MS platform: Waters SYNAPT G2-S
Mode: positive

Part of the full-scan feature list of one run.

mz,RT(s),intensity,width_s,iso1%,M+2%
199.093,570,2.4e2,40,-,-
343.130,573,1.0e3,40,-,-
239.088,573,8.8e2,65,-,-
343.073,573,8.3e2,24,-,-
379.113,573,7.9e2,25,-,-
319.259,573,6.6e2,20,-,-
236.977,573,6.5e2,80,-,-
284.814,573,5.0e2,70,-,-
415.277,573,4.9e2,20,-,-
391.281,573,3.1e2,37,-,-
371.254,578,1.4e3,20,-,-
185.115,578,9.8e2,37,-,-
224.029,578,9.1e2,68,-,-
285.203,578,6.8e2,113,-,-
241.177,578,6.2e2,53,-,-
533.217,578,4.3e2,133,-,-
423.269,578,2.6e2,68,-,-
179.064,581,1.4e3,236,-,-
331.208,581,9.7e2,180,-,-
381.261,581,6.3e2,24,-,-
163.098,581,6.1e2,41,-,-
335.255,581,5.9e2,20,-,-
329.228,581,5.3e2,80,-,-
221.075,581,5.1e2,126,-,-
157.084,581,3.9e2,293,-,-
167.079,581,3.4e2,77,-,-
339.247,581,3.3e2,28,-,-
252.950,581,3.2e2,35,-,-
259.094,581,2.9e2,56,-,-
258.959,586,9.5e2,101,-,-
427.301,586,9.1e2,32,-,-
125.071,586,6.7e2,52,-,-
236.998,586,3.5e2,48,-,-
137.072,586,3.3e2,80,-,-
194.130,586,2.7e2,20,-,-
624.379,586,2.6e2,33,-,-
362.762,586,2.6e2,28,-,-
383.276,590,1.2e3,17,-,-
609.359,590,1.1e3,32,-,-
353.264,590,1.0e3,28,-,-
180.985,590,9.7e2,93,-,-
148.088,590,8.9e2,32,-,-
231.122,590,6.0e2,41,-,-
456.833,590,3.6e2,69,-,-
242.985,594,1.4e3,77,-,-
187.126,594,1.3e3,253,-,-
268.849,594,1.0e3,73,-,-
216.836,594,1.0e3,57,-,-
339.253,594,5.3e2,24,-,-
304.299,594,5.2e2,126,-,-
719.521,594,5.1e2,45,-,-
449.196,594,5.1e2,104,-,-
149.082,594,4.8e2,169,-,-
369.263,594,4.5e2,20,-,-
608.783,594,4.3e2,28,-,-
245.136,594,3.7e2,53,-,-
185.889,594,3.5e2,98,-,-
361.244,594,3.4e2,36,-,-
218.921,594,2.9e2,45,-,-
133.076,594,2.7e2,53,-,-
473.305,598,9.5e2,23,-,-
320.863,598,7.8e2,56,-,-
336.837,598,6.9e2,96,-,-
623.374,598,6.4e2,48,-,-
195.123,598,5.8e2,20,-,-
293.170,598,5.6e2,53,-,-
382.314,598,5.2e2,85,-,-
333.152,598,4.7e2,90,-,-
404.823,598,4.2e2,76,-,-
202.862,598,4.2e2,25,-,-
163.123,598,3.0e2,121,-,-
103.076,598,2.7e2,44,-,-
308.208,598,2.4e2,32,-,-
285.131,601,6.3e2,28,-,-
350.252,601,5.2e2,100,-,-
352.808,601,5.2e2,60,-,-
149.108,601,4.9e2,193,-,-
177.113,601,4.6e2,81,-,-
153.102,601,4.2e2,208,-,-
152.022,601,4.0e2,97,-,-
540.798,601,3.7e2,56,-,-
180.113,601,3.5e2,48,-,-
277.105,601,3.5e2,53,-,-
114.092,601,3.0e2,141,-,-
230.248,606,1.3e3,233,-,-
405.171,606,9.3e2,185,-,-
252.876,606,8.9e2,80,-,-
176.119,606,7.0e2,23,-,-
377.208,606,5.8e2,33,-,-
255.120,606,5.6e2,96,-,-
761.566,606,5.5e2,23,-,-
259.114,606,5.1e2,45,-,-
401.139,606,4.0e2,56,-,-
430.243,606,3.6e2,48,-,-
292.072,606,3.4e2,40,-,-
705.502,606,3.4e2,40,-,-
347.130,606,3.3e2,77,-,-
182.190,606,3.0e2,25,-,-
201.073,610,1.4e3,236,-,-
213.146,610,9.3e2,149,-,-
137.107,610,9.3e2,93,-,-
758.216,610,5.7e2,52,61,98
289.157,610,4.8e2,68,-,-
312.257,610,4.6e2,33,-,-
178.133,610,3.8e2,140,-,-
388.850,610,3.5e2,60,-,-
136.049,610,3.5e2,181,-,-
427.208,610,3.5e2,23,-,-
150.091,610,3.2e2,35,-,-
493.225,610,3.0e2,40,-,-
327.251,610,2.5e2,32,-,-
360.243,614,1.4e3,208,-,-
779.149,614,7.2e2,48,-,-
226.158,614,6.1e2,72,-,-
150.977,614,4.1e2,208,-,-
152.082,614,3.9e2,68,-,-
307.187,614,3.5e2,45,-,-
191.129,614,3.5e2,108,-,-
257.099,614,3.0e2,64,-,-
232.810,614,2.8e2,88,-,-
221.115,614,2.6e2,65,-,-
207.125,614,2.3e2,36,-,-
782.144,614,2.3e2,23,-,-
271.151,618,1.1e3,220,-,-
787.581,618,4.2e2,36,-,-
148.112,618,3.9e2,113,-,-
557.093,618,3.6e2,61,-,-
188.118,618,3.6e2,23,-,-
173.154,618,3.1e2,40,-,-
180.102,618,2.3e2,40,-,-
368.868,623,6.1e2,16,-,-
780.147,623,6.1e2,45,-,-
343.131,623,4.1e2,23,-,-
376.216,623,4.1e2,89,-,-
370.866,623,3.6e2,36,-,-
277.177,623,2.9e2,36,-,-
160.087,623,2.1e2,36,-,-
812.747,623,2.1e2,36,-,-
781.145,626,5.5e2,35,-,-
702.857,626,4.6e2,52,-,-
193.132,626,4.0e2,166,-,-
818.767,626,3.8e2,36,-,-
172.152,626,3.2e2,32,-,-
134.096,626,2.6e2,36,-,-
771.608,626,2.5e2,35,-,-
258.278,630,7.9e2,113,-,-
207.110,630,6.9e2,108,-,-
361.239,630,5.1e2,20,-,-
227.126,630,4.9e2,144,-,-
302.079,630,4.1e2,60,-,-
350.266,630,3.0e2,76,-,-
546.816,630,2.2e2,36,-,-
125.108,634,1.4e3,225,-,-
199.180,634,1.3e3,258,-,-
285.131,634,6.8e2,44,-,-
382.316,634,5.2e2,120,-,-
737.496,634,4.0e2,32,-,-
608.785,634,2.3e2,44,-,-
303.141,634,1.7e2,33,-,-
110.072,638,9.0e2,216,-,-
523.345,638,5.2e2,16,-,-
165.049,638,2.9e2,84,-,-
227.955,638,2.3e2,31,-,-
514.872,643,9.0e2,89,-,-
415.277,643,6.4e2,16,-,-
136.022,643,6.1e2,105,-,-
135.092,643,4.4e2,112,-,-
398.237,643,3.4e2,56,-,-
175.125,643,3.3e2,28,-,-
161.107,643,3.1e2,23,-,-
472.808,643,3.0e2,56,-,-
354.894,643,3.0e2,43,-,-
218.919,643,2.8e2,33,-,-
130.159,643,2.3e2,44,-,-
612.181,643,2.3e2,51,-,-
184.112,646,3.8e2,104,-,-
261.146,646,3.8e2,28,-,-
719.525,646,3.4e2,28,-,-
770.845,646,3.1e2,156,-,-
333.335,646,2.7e2,51,-,-
592.811,646,2.6e2,43,-,-
293.173,651,5.0e2,106,-,-
245.137,651,4.4e2,28,-,-
251.125,651,3.5e2,160,-,-
104.071,651,3.1e2,156,-,-
221.163,651,2.7e2,64,-,-
550.628,654,7.4e2,40,-,-
171.062,654,3.3e2,56,-,-
132.080,654,2.5e2,28,-,-
164.094,654,2.5e2,28,-,-
269.208,654,2.1e2,33,-,-
325.141,654,1.8e2,68,-,-
261.130,658,1.4e3,236,-,-
243.120,658,1.2e3,245,-,-
301.161,658,1.1e3,240,-,-
289.125,658,7.2e2,184,-,-
666.819,658,6.3e2,88,-,-
136.087,658,5.2e2,61,-,-
530.853,658,4.9e2,31,-,-
845.697,658,4.2e2,28,-,-
